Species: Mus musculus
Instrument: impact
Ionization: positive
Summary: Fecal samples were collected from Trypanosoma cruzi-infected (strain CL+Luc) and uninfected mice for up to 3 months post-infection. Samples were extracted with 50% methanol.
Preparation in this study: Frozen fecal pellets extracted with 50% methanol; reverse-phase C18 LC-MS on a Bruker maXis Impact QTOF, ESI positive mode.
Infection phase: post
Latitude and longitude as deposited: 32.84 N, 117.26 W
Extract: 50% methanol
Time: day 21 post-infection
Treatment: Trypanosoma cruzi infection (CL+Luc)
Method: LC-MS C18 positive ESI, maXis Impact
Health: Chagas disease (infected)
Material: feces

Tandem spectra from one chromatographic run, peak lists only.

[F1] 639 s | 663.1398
117.095,93%
389.256,86%
409.270,71%
433.278,78%
447.294,93%
460.305,65%
491.319,65%
505.339,100%
563.374,64%
661.463,70%

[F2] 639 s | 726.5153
87.048,70%
99.084,65%
117.095,100%
424.274,62%
447.297,74%
453.294,83%
497.325,72%
679.457,68%
723.491,83%
724.483,64%

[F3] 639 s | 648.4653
117.095,100%
389.251,82%
409.266,48%
447.294,85%
467.309,70%
505.337,50%
563.382,65%
621.421,95%
628.759,51%
629.096,58%

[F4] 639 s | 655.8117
402.260,42%
409.271,47%
431.282,46%
447.294,40%
460.304,43%
489.322,36%
652.931,73%
653.183,100%
653.432,89%
653.683,48%

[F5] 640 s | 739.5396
117.094,20%
432.275,19%
490.315,19%
548.357,16%
679.454,16%
735.823,77%
736.158,100%
736.494,86%
736.829,34%
737.502,27%

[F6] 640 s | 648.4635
117.095,70%
380.252,48%
389.252,84%
409.270,47%
438.290,52%
447.293,100%
505.336,89%
563.382,63%
621.418,66%
628.754,46%

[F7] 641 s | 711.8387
175.136,39%
447.291,48%
504.329,39%
563.374,37%
663.114,41%
679.457,36%
692.134,49%
709.481,37%
709.985,57%
710.241,100%

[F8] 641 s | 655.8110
117.095,49%
402.260,50%
409.269,50%
431.282,65%
447.294,54%
460.304,57%
467.310,61%
652.931,60%
653.182,85%
653.432,100%

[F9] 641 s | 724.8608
380.244,19%
447.293,18%
468.303,18%
505.332,18%
721.150,79%
721.241,20%
721.484,100%
721.819,98%
722.154,38%
722.478,30%

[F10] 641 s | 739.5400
461.294,18%
490.312,16%
519.335,17%
679.469,16%
735.823,76%
736.161,100%
736.497,80%
736.828,38%
737.157,20%
737.500,32%

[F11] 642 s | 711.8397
117.094,63%
417.270,46%
446.290,51%
447.296,50%
467.317,40%
475.308,46%
533.349,40%
695.457,46%
709.981,66%
710.233,100%

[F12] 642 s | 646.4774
389.251,69%
409.272,61%
438.290,54%
447.295,75%
505.338,69%
563.378,72%
621.418,63%
643.437,88%
643.772,100%
644.107,59%

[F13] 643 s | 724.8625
410.262,20%
438.286,16%
505.333,19%
526.347,18%
563.380,20%
721.150,63%
721.484,100%
721.817,75%
722.154,32%
722.482,18%

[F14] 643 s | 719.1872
117.095,32%
381.238,28%
409.268,31%
410.261,32%
662.783,86%
663.118,100%
663.455,56%
696.810,33%
697.141,61%
717.137,30%

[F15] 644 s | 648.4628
389.252,87%
409.269,62%
438.289,67%
447.295,100%
467.315,57%
505.336,71%
563.375,83%
621.415,66%
645.679,92%
645.930,70%

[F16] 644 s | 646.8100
389.253,75%
409.271,54%
438.289,63%
447.292,100%
467.311,57%
496.333,51%
505.336,83%
563.378,55%
621.420,78%
643.774,54%

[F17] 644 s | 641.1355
117.095,42%
380.249,66%
389.253,75%
409.269,77%
438.290,100%
438.792,53%
447.294,89%
467.313,80%
496.333,52%
505.339,49%

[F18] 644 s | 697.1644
117.095,100%
132.107,67%
175.136,77%
447.295,99%
505.328,65%
648.448,68%
677.458,85%
678.452,73%
678.694,73%
679.458,95%

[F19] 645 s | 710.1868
389.252,47%
417.267,50%
447.292,47%
475.311,51%
505.339,49%
621.419,47%
706.474,68%
706.807,80%
707.144,100%
707.480,77%

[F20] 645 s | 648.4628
389.252,40%
409.269,46%
447.294,66%
496.329,39%
563.376,44%
621.420,43%
645.425,71%
645.677,100%
645.928,78%
646.179,53%

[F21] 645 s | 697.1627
117.095,90%
389.255,57%
395.255,63%
438.292,73%
447.295,66%
482.316,58%
505.340,56%
563.379,60%
648.441,64%
679.456,100%

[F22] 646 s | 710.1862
117.094,33%
388.245,32%
446.287,38%
447.295,48%
475.311,43%
504.328,38%
706.473,51%
706.809,86%
707.142,100%
707.479,39%

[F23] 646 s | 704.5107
388.244,57%
409.270,61%
417.267,63%
446.287,56%
447.293,66%
475.308,52%
504.328,51%
648.107,100%
648.444,100%
648.778,81%

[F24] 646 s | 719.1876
497.325,14%
662.784,17%
663.117,19%
696.807,100%
697.143,82%
697.471,69%
697.808,25%
716.807,14%
717.143,21%
717.476,17%

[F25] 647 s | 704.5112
389.252,69%
417.266,85%
438.289,58%
446.289,88%
447.297,73%
467.311,53%
475.307,88%
504.329,64%
648.108,77%
648.442,100%

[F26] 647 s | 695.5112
117.095,50%
409.269,46%
424.277,64%
447.296,76%
453.293,59%
505.338,51%
679.460,63%
692.137,47%
692.471,100%
692.802,66%

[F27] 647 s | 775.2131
425.265,56%
696.816,82%
697.472,53%
698.147,53%
711.489,81%
711.820,54%
726.491,83%
737.502,56%
760.181,100%
771.858,62%

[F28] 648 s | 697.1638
175.137,87%
395.253,72%
424.275,100%
447.298,97%
453.295,98%
467.312,71%
505.344,77%
563.377,78%
621.420,87%
679.463,73%

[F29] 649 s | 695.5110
389.253,70%
438.288,66%
447.296,100%
453.297,63%
563.379,63%
621.418,70%
679.464,78%
692.473,89%
693.209,96%
693.459,90%

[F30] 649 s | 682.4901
108.088,24%
117.095,26%
505.339,29%
662.784,24%
678.953,100%
679.203,60%
679.455,95%
680.466,53%
680.716,59%
680.974,47%
